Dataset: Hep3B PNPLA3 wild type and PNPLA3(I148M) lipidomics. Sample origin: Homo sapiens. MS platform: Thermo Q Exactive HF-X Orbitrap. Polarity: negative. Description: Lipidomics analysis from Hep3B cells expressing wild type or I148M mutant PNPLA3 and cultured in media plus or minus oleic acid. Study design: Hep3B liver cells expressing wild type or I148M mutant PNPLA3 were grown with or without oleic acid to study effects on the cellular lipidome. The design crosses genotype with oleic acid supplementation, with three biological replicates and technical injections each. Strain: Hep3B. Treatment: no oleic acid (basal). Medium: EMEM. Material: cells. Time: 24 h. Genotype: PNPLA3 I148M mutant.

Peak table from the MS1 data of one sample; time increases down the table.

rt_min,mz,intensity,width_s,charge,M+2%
23.29,774.6444,3.9e4,31,-,-
23.31,649.5120,6.4e4,113,-,-
23.31,230.9860,3.5e4,52,-,-
23.32,292.9559,4.0e4,12,-,-
23.33,248.9722,2.2e5,4,-,-
23.33,612.5653,1.2e5,153,-,-
23.33,471.4042,7.5e4,114,-,-
23.33,578.8690,6.8e4,17,-,-
23.33,214.4054,6.7e4,23,-,-
23.33,637.5901,6.6e4,74,-,-
23.33,541.4645,6.0e4,63,-,-
23.33,398.3720,5.2e4,31,-,-
23.33,627.5391,3.9e4,56,-,-
23.33,650.6539,3.8e4,40,-,-
23.35,743.5955,1.9e5,193,-,-
23.35,609.5583,1.8e5,193,-,-
23.35,468.4502,1.1e5,175,-,-
23.35,1011.8708,1.0e5,152,-,-
23.35,383.3532,5.8e4,74,-,-
23.35,571.4762,4.7e4,74,-,-
23.35,742.9224,4.6e4,106,-,-
23.35,465.4311,4.4e4,17,-,-
23.35,469.4261,4.1e4,10,-,-
23.35,782.8324,4.0e4,23,-,-
23.35,359.0708,3.6e4,53,-,-
23.35,437.4002,3.6e4,35,-,-
23.37,439.4156,2.7e5,213,-,-
23.37,528.4701,2.2e5,186,-,-
23.37,241.9960,1.3e5,11,2,-
23.37,727.6005,1.1e5,178,-,-
23.37,714.6238,8.9e4,150,-,-
23.37,248.9481,5.9e4,17,-,-
23.37,249.0299,5.7e4,41,-,-
23.38,248.9724,2.1e5,11,-,-
23.38,248.8874,7.1e4,42,-,-
23.38,542.4862,5.5e4,39,-,-
23.38,804.5766,3.9e4,59,-,-
23.38,479.4470,3.7e4,32,-,-
23.38,302.8330,3.5e4,21,-,-
23.39,248.8899,5.6e4,37,-,-
23.39,471.3872,3.9e4,214,-,-
23.41,497.4582,3.4e4,78,-,-
23.42,615.5033,4.4e4,41,-,-
23.42,686.5921,3.5e4,24,-,-
23.44,1027.8663,3.0e5,225,-,-
23.44,840.6218,7.5e4,53,-,-
23.44,1012.8746,7.1e4,108,1,-
23.45,1029.8727,1.1e5,194,1,-
23.45,1008.9008,3.5e4,92,-,-
23.48,625.5782,4.3e4,31,-,-
23.50,242.9946,5.3e4,9,-,-
23.50,659.4539,4.1e4,42,-,-
23.56,803.8236,3.8e4,5,-,-
23.57,525.4708,5.3e4,126,-,-
23.59,249.0344,4.7e4,26,-,-
23.59,705.5726,3.6e4,14,-,-
23.62,386.9397,3.9e4,47,-,-
23.64,825.6321,4.1e4,30,-,-
23.65,570.5182,4.2e4,43,-,-
23.68,668.6265,6.4e4,58,-,-
23.70,248.9725,2.2e5,24,-,-
23.70,696.6579,5.6e4,59,-,-
23.73,541.4848,1.0e5,186,-,-
23.73,265.1479,4.8e4,54,-,-
23.73,711.6546,4.7e4,7,-,-
23.74,214.4026,7.3e4,34,-,-
23.74,300.9200,4.1e4,5,-,-
23.74,770.9612,3.7e4,23,-,-
23.76,693.6521,3.6e4,65,-,-
23.76,437.3998,3.6e4,15,-,-
23.77,699.6038,3.7e4,15,-,-
23.77,686.5082,3.5e4,13,-,-
23.79,501.4410,3.8e4,26,-,-
23.80,716.6165,4.9e4,67,-,-
23.80,439.8884,3.8e4,79,-,-
23.80,1142.8459,3.6e4,32,-,-
23.82,214.4003,5.4e4,8,-,-
23.85,719.5868,1.2e5,151,-,-
23.85,738.5829,6.2e4,87,-,-
23.85,529.4717,4.9e4,6,-,-
23.85,1097.8597,3.6e4,50,-,-
23.88,624.8681,3.7e4,31,-,-
23.88,857.5719,3.7e4,11,-,-
23.88,800.6119,3.5e4,9,-,-
23.89,844.5955,1.7e5,99,-,-
23.89,473.2825,6.1e4,55,1,-
23.89,795.6349,5.3e4,85,-,-
23.91,728.6032,6.6e4,131,-,-
23.91,1017.8374,4.8e4,53,-,-
23.92,799.6097,1.2e5,99,-,-
23.92,727.6483,9.3e4,171,-,-
23.92,723.6266,3.9e4,27,-,-
23.94,597.5464,5.5e4,42,-,-
23.96,248.9724,1.8e5,4,-,-
23.96,451.4153,3.6e4,6,-,-
23.96,506.9821,3.5e4,24,2,-
23.96,297.2436,3.5e4,28,-,-
23.97,244.9005,2.3e5,226,-,-
23.97,556.5020,1.9e5,185,-,-
23.97,497.4396,4.5e4,46,-,-
23.99,513.4335,4.8e4,26,-,-
24.00,514.4545,4.8e4,28,-,-
24.00,204.9702,4.8e4,17,-,-
24.02,731.6225,2.6e5,193,1,-
24.02,584.5338,1.3e5,186,-,-
24.02,627.5391,3.7e4,35,-,-
24.03,611.5625,2.3e5,156,-,-
24.03,681.6154,5.2e4,66,-,-
24.05,709.6465,2.6e5,193,-,-
24.05,248.9724,1.9e5,6,-,-
24.05,721.5863,5.9e4,21,-,-
24.05,458.3915,3.9e4,36,-,-
24.06,462.3227,7.1e4,107,-,-
24.06,723.6861,6.9e4,88,-,-
24.06,659.4540,4.1e4,74,-,-
24.08,226.9654,5.6e4,14,-,-
24.11,486.4229,4.8e4,115,-,-
24.11,277.1446,4.4e4,20,-,-
24.12,758.6501,5.6e4,122,-,-
24.12,621.4753,4.2e4,164,-,-
24.12,699.6059,3.5e4,13,-,-
24.14,726.6452,2.8e5,194,-,-
24.14,1028.8695,2.2e5,224,-,-
24.14,248.9725,2.1e5,12,-,-
24.14,736.5853,1.5e5,186,-,-
24.14,720.5899,6.7e4,53,-,-
24.14,229.0899,4.2e4,40,-,-
24.14,724.6893,4.0e4,57,-,-
24.17,823.6235,4.6e4,7,-,-
24.18,456.4141,3.5e4,151,-,-
24.21,793.6293,2.8e5,154,-,-
24.21,640.9116,4.4e4,48,-,-
24.23,1095.8534,1.2e5,100,-,-
24.23,811.5821,9.3e4,96,-,-
24.23,764.6086,4.9e4,34,-,-
24.23,570.5185,4.3e4,26,-,-
24.23,741.5697,3.7e4,53,-,-
24.24,815.6044,1.8e5,96,-,-
24.24,685.5059,6.7e4,29,-,-
24.24,862.5941,4.1e4,54,-,-
24.24,569.4944,4.0e4,35,-,-
24.24,297.1620,3.7e4,58,-,-
24.26,839.6187,1.3e5,100,-,-
24.26,457.3883,8.4e4,186,-,-
24.26,364.8798,3.7e4,57,-,-
24.27,713.6204,1.8e5,157,-,-
24.29,214.4052,6.7e4,19,-,-
24.29,812.5854,6.4e4,55,-,-
24.32,581.5275,1.6e5,186,-,-
24.32,569.5153,7.2e4,184,-,-
24.33,639.5941,1.4e5,158,-,-
24.33,485.4198,1.3e5,186,-,-
24.33,226.9110,3.7e4,53,-,-
24.35,280.8983,3.9e4,24,-,-
24.36,710.6498,1.6e5,150,-,-
24.36,369.3374,5.1e4,17,-,-
24.37,583.5308,3.1e5,186,-,-
24.37,500.4388,1.4e5,185,-,-
24.37,757.6465,1.0e5,150,-,-
24.39,747.6167,3.2e5,194,-,-
24.40,667.6254,1.1e5,185,-,-
24.40,1018.8408,4.3e4,39,-,-
24.42,213.9105,7.8e4,62,-,-
24.42,248.8899,4.5e4,40,-,-
24.43,248.9725,2.3e5,15,-,-
24.43,1007.8973,5.6e4,158,-,-
24.43,567.5365,3.6e4,60,-,-
24.45,763.6046,1.1e5,99,-,-
24.46,737.5805,1.1e5,186,-,-
24.46,629.4432,5.9e4,124,-,-
24.49,1096.8567,1.2e5,59,-,-
24.49,773.6420,6.2e4,120,-,-
24.49,741.5698,4.2e4,19,-,-
24.51,699.6053,4.5e4,6,-,-
24.51,841.6272,4.5e4,48,-,-
24.54,1044.8570,4.1e4,78,-,-
24.54,693.6528,3.6e4,16,-,-
24.57,657.4747,7.9e4,119,-,-
24.57,795.5880,5.2e4,20,-,-
24.57,599.5078,4.2e4,85,-,-
24.57,643.5341,3.9e4,23,-,-
24.58,735.5819,2.9e5,186,-,-
24.58,703.5907,5.3e4,55,-,-
24.58,557.5034,4.5e4,8,-,-
24.58,740.8473,3.5e4,16,-,-
24.60,825.6329,5.3e4,9,-,-
24.60,230.9859,3.9e4,25,-,-
24.61,469.4260,4.0e4,37,-,-
24.63,248.9725,2.2e5,28,-,-
24.63,249.0349,3.9e4,24,-,-
24.63,804.5762,3.6e4,12,-,-
24.64,769.5703,1.3e5,100,-,-
24.66,748.6191,7.3e4,177,-,-
24.66,717.6114,4.5e4,96,-,-
24.68,248.9451,5.3e4,28,-,-
24.70,816.6069,3.9e4,132,-,-
24.73,770.5742,7.4e4,41,-,-
24.74,441.3948,3.7e4,68,-,-
24.76,777.6340,1.2e5,97,-,-
24.76,1079.8584,3.9e4,130,-,-
24.77,781.6080,5.6e4,98,-,-
24.77,742.6325,5.4e4,31,-,-
24.80,658.4778,4.3e4,113,-,-
24.85,778.6374,6.3e4,58,-,-
24.85,713.5377,5.5e4,58,-,-
24.86,815.5619,5.7e4,23,-,-
24.89,615.5027,3.8e4,65,-,-
24.91,677.5439,6.8e4,133,-,-
24.91,816.5646,4.1e4,58,-,-
24.91,1008.9002,3.4e4,6,-,-
24.92,1097.8602,3.6e4,40,-,-
24.92,742.9220,3.5e4,17,-,-
24.94,794.6327,1.5e5,135,-,-
24.94,214.4009,7.6e4,43,-,-
24.94,359.0706,3.8e4,27,-,-
24.94,401.9255,3.8e4,20,-,-
24.95,688.9577,4.4e4,120,-,-
24.97,762.6011,2.2e5,154,-,-
24.98,570.5180,4.5e4,18,-,-
25.00,843.5929,2.9e5,98,-,-
25.00,1141.8432,5.6e4,44,1,-
25.00,245.9835,3.8e4,37,-,-
25.01,230.9314,1.7e5,5,-,-
25.01,845.5977,6.8e4,44,-,-
25.03,222.8779,2.9e5,18,-,-
25.03,656.8855,2.6e5,5,1,-
25.03,233.9303,2.4e5,7,-,-
25.03,204.9399,2.4e5,11,-,-
25.03,234.9292,2.1e5,5,-,-
25.03,220.8771,1.7e5,19,-,-
25.03,202.9391,1.6e5,12,-,-
25.03,724.8733,1.6e5,5,-,-
25.03,232.9301,1.5e5,19,1,-
25.03,224.8799,1.1e5,20,-,-
25.03,792.8608,1.1e5,5,-,-
25.03,206.9420,9.0e4,7,-,-
25.03,203.9405,9.0e4,5,-,-
25.03,860.8462,5.9e4,3,-,-
25.03,506.9816,5.2e4,10,-,-
25.04,446.9055,3.2e5,5,1,-
25.04,536.8842,2.4e5,4,-,-
25.04,514.8926,2.3e5,5,-,-
25.04,604.8716,2.1e5,4,-,-
25.04,582.8800,1.8e5,5,-,-
25.04,498.9159,1.6e5,5,1,14
25.04,367.9065,1.5e5,10,-,-
25.04,288.1399,1.5e5,12,1,-
25.04,672.8593,1.4e5,4,-,-
25.04,566.9031,1.3e5,5,1,-
25.04,650.8669,1.2e5,5,1,-
25.04,634.8907,1.2e5,5,1,-
25.04,740.8476,9.7e4,6,-,-
25.04,718.8556,9.4e4,5,-,-
25.04,371.9010,8.4e4,5,-,-
25.04,435.8939,8.0e4,6,-,-
25.04,808.8342,7.3e4,4,-,-
25.04,786.8422,6.6e4,4,-,-
25.04,598.8544,6.4e4,5,-,-
25.04,439.8881,6.2e4,6,-,-
25.04,303.9134,6.2e4,8,-,-
25.04,274.0879,6.1e4,11,-,-
25.04,556.8793,5.9e4,5,-,-
25.04,702.8783,4.8e4,4,-,-
25.04,540.9040,4.4e4,4,-,-
25.04,620.8461,4.3e4,4,-,-
25.04,348.8956,4.1e4,4,-,-
25.04,472.9161,4.0e4,6,-,-
25.04,624.8674,3.8e4,17,-,-
25.04,266.9325,3.8e4,5,-,-
25.04,507.8758,3.6e4,5,-,-
25.04,854.8302,3.6e4,4,-,-
25.04,802.8181,3.5e4,5,-,-
25.04,532.8658,3.5e4,5,-,-
25.06,430.9280,2.5e5,5,1,12
25.06,328.9036,9.4e4,5,-,-
25.06,394.8920,9.0e4,5,-,-
25.06,336.9416,8.3e4,5,-,-
25.06,530.8671,8.2e4,4,-,-
25.06,492.8986,8.0e4,5,-,-
25.06,326.9047,7.3e4,5,-,-
25.06,462.8797,7.2e4,6,-,-
25.06,396.8909,6.9e4,5,-,-
25.06,666.8423,6.1e4,5,-,-
25.06,560.8856,5.9e4,6,-,-
25.06,216.9806,5.8e4,13,-,-
25.06,404.9290,5.5e4,5,-,-
25.06,484.8706,5.5e4,4,-,-
25.06,734.8313,4.6e4,5,-,-
25.06,464.8784,4.4e4,5,-,-
25.06,254.9167,3.8e4,6,-,-
25.06,262.9117,3.7e4,5,-,-
25.06,260.0357,3.7e4,21,-,-
25.06,628.8727,3.6e4,5,-,-
25.06,325.9062,3.6e4,5,-,-
25.07,288.9365,2.9e5,10,1,12
25.07,272.9591,1.1e5,6,-,-
25.07,356.9240,1.1e5,6,-,-
25.07,362.8755,9.8e4,8,1,-
25.07,424.9112,9.7e4,5,-,-
25.07,260.9163,8.0e4,7,-,-
25.07,268.9542,6.9e4,5,-,-
25.07,258.9174,4.7e4,5,-,-
25.07,408.9338,4.0e4,5,-,-
25.07,508.8760,4.0e4,41,-,-
25.07,273.9601,4.0e4,5,-,-
25.07,340.9460,4.0e4,4,-,-
25.07,257.9189,3.5e4,7,-,-
25.09,246.9595,3.6e4,5,-,-
25.12,576.8635,3.5e4,11,-,-
25.14,219.8783,1.6e5,21,-,-
25.14,218.8776,1.0e5,19,-,-
25.14,221.8785,1.0e5,19,-,-
25.14,673.4816,4.3e4,23,1,-
25.15,216.8792,1.5e5,20,-,-
25.15,804.5766,6.2e4,4,1,14
25.17,372.9014,9.6e4,23,1,-
25.17,256.8739,6.7e4,8,-,-
25.17,500.7844,5.8e4,4,-,-
25.17,258.8716,4.2e4,7,-,-
25.19,352.8536,3.0e5,4,1,-
25.19,511.7921,2.9e5,4,1,9
25.19,660.7095,2.8e5,4,1,-
25.19,469.7810,2.4e5,4,1,-
25.19,203.0597,2.1e5,16,-,-
25.19,557.8335,2.0e5,4,1,-
25.19,348.8592,1.9e5,5,1,24
25.19,465.7865,1.3e5,4,1,21
25.19,537.7916,1.1e5,4,-,-
25.19,535.7927,1.0e5,4,-,-
25.19,553.8394,9.7e4,4,-,-
25.19,225.8970,9.5e4,6,-,-
25.19,656.7151,7.8e4,4,1,97
25.19,214.8789,6.9e4,8,-,-
25.19,509.7971,6.8e4,4,1,-
25.19,234.7612,6.6e4,9,-,-
25.19,229.9370,5.9e4,6,-,-
25.19,607.7745,5.6e4,4,-,-
25.19,543.7813,5.3e4,4,-,-
25.19,366.9057,4.1e4,4,-,-
25.19,555.8384,3.9e4,4,-,-
25.19,515.7870,3.6e4,4,-,-
25.19,220.9126,3.4e4,6,-,-
25.20,232.7636,9.2e4,10,-,-
25.20,322.8867,8.8e4,14,-,-
25.20,434.8718,7.4e4,14,-,-
25.20,217.1121,6.3e4,16,1,-
25.20,440.8888,6.2e4,31,-,-
25.20,390.8712,5.5e4,10,-,-
25.20,502.8595,5.4e4,18,1,-
25.20,230.7660,4.7e4,9,-,-
25.20,324.8821,3.8e4,10,-,-
25.22,235.0847,4.1e4,18,-,-
25.22,230.9556,3.6e4,20,-,-
25.24,256.9550,4.0e4,25,-,-
25.25,570.8467,4.2e4,26,-,-
25.27,242.9944,8.0e4,84,-,-
25.27,242.4979,4.3e4,70,-,-
25.29,776.5453,5.4e4,5,-,-
25.68,212.8814,2.7e5,4,-,-
25.68,390.8705,2.5e5,4,-,-
25.68,207.9308,2.4e5,4,-,-
25.68,233.9302,2.3e5,4,-,-
25.68,299.9190,2.3e5,4,-,-
25.68,229.9369,1.9e5,4,-,-
25.68,225.8969,1.6e5,4,-,-
25.68,303.9133,1.2e5,4,-,-
25.68,229.9156,1.2e5,4,-,-
25.68,361.8900,7.6e4,9,-,-
25.68,285.9085,5.3e4,4,-,-
25.68,260.9161,4.6e4,4,-,-
25.68,202.9285,4.5e4,4,-,-
25.68,209.9264,3.9e4,4,-,-
25.68,247.9827,3.6e4,5,-,-
25.68,245.9835,3.6e4,4,-,-
